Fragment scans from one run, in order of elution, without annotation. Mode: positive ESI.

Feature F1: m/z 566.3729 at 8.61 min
99.075,7|115.077,12|117.089,7|166.128,8|227.200,85|
228.202,9|233.177,12|255.186,7|282.279,21|283.271,20|
308.303,7|309.280,8|310.308,32|312.328,7|377.216,7|
563.379,8|564.393,14|566.375,100

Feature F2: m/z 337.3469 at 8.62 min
79.053,6|97.103,9|99.081,5|100.118,5|110.106,6|
111.116,8|122.841,6|123.118,5|138.122,5|149.132,4|
184.167,5|199.207,5|207.757,6|268.260,5|279.874,7|
280.815,8|303.302,5|337.349,100

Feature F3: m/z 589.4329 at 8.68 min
87.042,9|115.112,32|116.069,6|117.053,6|117.090,23|
171.137,37|173.153,20|175.132,36|199.169,76|200.165,7|
227.201,100|228.198,11|233.174,13|255.232,54|291.218,11|
407.296,9|587.402,8|587.452,11

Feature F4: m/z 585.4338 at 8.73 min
81.072,7|89.059,6|113.060,10|117.051,9|165.163,7|
166.130,6|191.184,9|230.157,7|231.200,6|272.702,6|
308.136,7|345.345,8|475.990,7|558.016,14|582.377,8|
582.420,8|583.434,12|585.433,100

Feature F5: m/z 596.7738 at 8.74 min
87.042,20|98.863,15|115.085,13|117.052,29|117.092,100|
146.112,12|163.968,10|175.135,30|227.205,15|228.203,28|
233.179,16|234.179,18|255.228,10|261.168,10|299.234,10|
309.329,10|310.311,19|311.306,18

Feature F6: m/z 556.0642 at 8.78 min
77.057,5|81.032,7|99.080,5|109.916,5|115.075,6|
117.092,37|157.121,6|175.131,36|186.129,13|215.149,13|
227.189,5|233.171,16|244.166,9|291.227,8|373.389,15|
553.345,6|553.405,100|554.408,36

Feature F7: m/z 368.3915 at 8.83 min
121.102,6|155.144,7|166.159,7|173.122,5|183.187,5|
199.968,7|200.203,6|213.005,8|243.172,5|325.111,7|
349.316,7|349.345,4|368.389,100

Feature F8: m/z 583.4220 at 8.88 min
101.099,15|117.091,10|146.108,12|163.148,12|175.118,15|
186.125,11|200.140,10|255.238,11|268.263,10|279.274,10|
280.271,13|338.311,12|499.725,12|580.517,11|581.364,12|
581.435,12|581.532,14|583.423,100

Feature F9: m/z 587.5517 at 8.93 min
101.059,8|115.078,9|117.092,15|144.095,11|160.069,9|
173.162,8|186.969,8|189.126,10|257.183,8|285.252,8|
305.946,8|307.324,11|394.024,8|504.067,8|558.018,25|
585.901,8|586.041,15|587.552,100

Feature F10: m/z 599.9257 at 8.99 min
87.042,33|117.090,21|119.086,17|134.092,17|157.103,13|
175.136,36|215.167,17|227.200,100|233.169,17|255.233,32|
265.254,14|283.265,17|311.295,36|383.207,13|415.235,14|
557.294,15|597.442,16|599.920,75

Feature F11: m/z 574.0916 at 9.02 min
87.046,14|99.947,10|108.086,9|115.077,12|117.091,100|
157.118,19|175.135,18|186.125,34|214.136,10|215.147,50|
233.175,24|255.230,10|291.222,18|293.207,10|320.246,9|
389.261,11|469.174,27|571.403,10

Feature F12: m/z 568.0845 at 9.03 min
87.044,3|108.084,2|117.090,8|175.131,12|233.177,5|
281.296,16|282.278,100|283.283,21|284.285,3|299.306,17|
300.311,5|309.326,17|310.310,98|311.313,24|327.336,17|
328.340,4|565.566,87|566.570,49

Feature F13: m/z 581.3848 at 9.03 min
81.065,41|89.056,38|117.088,87|123.118,35|227.204,60|
233.172,51|255.229,46|273.703,40|282.280,45|296.262,35|
331.209,52|395.072,56|403.392,35|425.311,36|468.323,41|
559.375,36|579.428,35|579.547,100

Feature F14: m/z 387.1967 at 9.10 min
123.077,8|166.135,10|175.113,8|283.139,10|285.095,7|
328.319,9|329.327,8|339.354,7|341.197,20|351.301,5|
385.182,9|385.258,10|385.360,9|387.200,100

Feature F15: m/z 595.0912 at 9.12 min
87.042,34|99.077,14|117.090,97|133.085,17|146.114,13|
175.133,100|186.121,36|203.130,29|206.143,17|233.176,50|
234.179,17|252.267,16|264.266,17|291.215,16|310.307,24|
311.300,22|327.341,16|593.388,22

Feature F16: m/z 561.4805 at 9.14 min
87.041,10|124.087,39|125.089,7|227.176,7|227.196,10|
281.304,22|282.282,80|299.305,38|309.329,21|310.140,7|
310.311,100|327.333,15|367.362,15|368.354,7|559.190,8|
559.310,12|559.382,47|559.772,7

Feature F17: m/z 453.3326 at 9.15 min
85.104,9|97.101,7|98.983,28|131.061,6|161.042,6|
171.131,6|175.060,8|187.033,43|228.264,9|233.175,6|
369.312,10|440.440,8|445.052,5|450.187,7|450.409,5|
451.342,6|453.337,100

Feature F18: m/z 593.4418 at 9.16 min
87.044,26|99.080,16|117.090,100|146.117,13|175.131,29|
186.124,18|203.130,14|204.152,25|233.172,18|265.275,13|
282.284,22|291.215,17|309.238,11|309.332,12|310.314,33|
327.338,18|349.270,15|563.379,12

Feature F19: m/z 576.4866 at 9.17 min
79.064,3|94.059,3|117.090,6|175.133,3|227.154,3|
227.200,100|228.205,28|255.230,3|282.285,7|292.228,6|
295.238,3|296.279,3|312.153,3|315.716,3|367.347,3|
465.906,3|517.444,3|576.485,13

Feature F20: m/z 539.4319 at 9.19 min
87.039,9|219.121,8|256.259,16|281.295,18|282.280,100|
283.278,17|284.292,18|299.308,28|300.309,8|311.293,10|
371.104,7|372.103,8|508.368,11|536.571,56|537.252,9|
537.320,10|537.531,42|539.436,37

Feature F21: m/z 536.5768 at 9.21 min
85.100,8|87.042,8|161.078,6|228.196,9|232.125,7|
253.186,8|255.241,7|276.270,9|281.025,8|281.293,7|
282.278,89|283.283,26|299.309,30|300.305,9|475.299,8|
479.240,6|519.480,6|536.581,100

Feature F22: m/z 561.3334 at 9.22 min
101.058,9|124.085,18|145.067,9|171.139,22|215.160,8|
227.200,41|282.280,70|283.179,10|283.263,19|299.307,9|
309.323,16|310.312,72|311.313,9|327.336,37|401.219,9|
478.364,10|540.541,8|559.379,100

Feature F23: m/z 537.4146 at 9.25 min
87.041,4|100.074,5|109.095,4|137.135,5|188.131,5|
227.019,4|256.262,4|281.297,21|282.282,42|283.284,10|
284.299,8|297.827,4|299.300,10|355.075,6|371.237,5|
377.157,4|503.480,5|537.413,100

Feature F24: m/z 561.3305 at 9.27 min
117.089,9|123.116,8|124.087,18|125.082,7|218.151,8|
227.210,8|282.279,56|299.305,12|309.327,11|310.309,75|
327.297,7|417.378,8|441.853,9|515.310,8|526.254,7|
545.478,9|559.385,100|559.488,9

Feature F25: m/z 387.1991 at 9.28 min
83.087,7|98.986,6|123.080,7|151.064,5|163.095,6|
173.811,6|213.196,5|324.128,5|328.195,6|339.338,10|
341.192,8|372.744,6|374.815,8|385.253,10|385.316,5|
385.356,9|387.198,100

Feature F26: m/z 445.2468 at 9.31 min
133.087,54|149.021,42|299.151,48|341.191,77|353.229,44|
359.025,40|363.302,46|399.191,48|399.232,100|427.448,65|
438.813,50|443.084,50|443.304,83|443.346,37

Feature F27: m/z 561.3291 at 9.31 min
87.044,10|99.080,7|147.119,6|158.137,8|175.130,6|
221.991,6|264.266,6|282.275,40|299.313,9|309.329,9|
310.309,39|327.335,12|390.702,6|399.232,6|515.312,6|
558.407,7|559.381,100|561.327,81

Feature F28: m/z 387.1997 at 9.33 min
107.966,7|109.097,11|146.070,8|205.198,7|283.148,9|
339.352,10|341.196,5|371.223,5|371.290,5|384.332,5|
385.218,10|385.257,23|385.344,10|387.201,100

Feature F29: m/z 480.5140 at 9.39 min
98.984,11|100.985,3|119.086,4|124.936,3|219.132,4|
227.195,3|228.229,5|231.191,4|235.110,3|239.141,3|
256.261,3|283.262,3|284.300,3|346.817,3|359.131,3|
394.356,3|432.323,4|480.517,100

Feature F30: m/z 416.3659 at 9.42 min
95.081,7|123.080,8|128.072,14|133.085,8|135.065,9|
149.090,7|150.066,7|151.076,56|153.166,8|164.086,13|
177.088,25|178.105,6|187.106,6|191.105,6|357.150,6|
393.078,8|414.276,8|416.366,100

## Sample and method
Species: Homo sapiens
Instrument: maXis impact HD
Sample: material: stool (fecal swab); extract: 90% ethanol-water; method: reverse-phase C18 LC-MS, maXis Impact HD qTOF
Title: American Gut Phase 1 - Metabolomics
Accession: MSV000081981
